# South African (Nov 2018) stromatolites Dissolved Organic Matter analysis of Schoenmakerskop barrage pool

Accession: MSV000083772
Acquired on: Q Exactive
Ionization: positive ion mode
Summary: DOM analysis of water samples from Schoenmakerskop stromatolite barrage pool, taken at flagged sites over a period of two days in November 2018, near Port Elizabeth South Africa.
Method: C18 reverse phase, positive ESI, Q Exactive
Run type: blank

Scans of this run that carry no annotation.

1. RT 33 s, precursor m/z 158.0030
[75.936, 0.035] | [78.997, 0.088] |
[93.946, 0.021] | [97.008, 0.380] |
[106.992, 0.460] | [116.962, 0.069] |
[125.003, 1.000] | [130.008, 0.022] |
[134.972, 0.083] | [148.018, 0.039] |
[158.003, 0.027]

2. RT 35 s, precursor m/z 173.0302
[99.003, 0.082] | [122.019, 0.500] |
[132.004, 0.171] | [150.014, 1.000] |
[173.030, 0.040]

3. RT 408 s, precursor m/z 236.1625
[101.096, 0.065] | [123.871, 0.057] |
[141.928, 0.060] | [195.115, 0.164] |
[236.162, 1.000]

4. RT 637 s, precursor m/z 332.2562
[91.054, 1.000] | [119.086, 0.047] |
[240.269, 0.614] | [332.258, 0.068]

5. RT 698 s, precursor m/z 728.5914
[81.070, 0.077] | [95.086, 0.067] |
[109.101, 0.105] | [238.143, 0.057] |
[299.690, 0.058] | [313.271, 0.066] |
[440.192, 0.064] | [447.318, 0.181] |
[485.408, 0.094] | [728.591, 1.000]

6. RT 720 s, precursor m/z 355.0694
[91.057, 1.000] | [109.101, 0.270] |
[285.009, 0.783] | [355.072, 0.307]
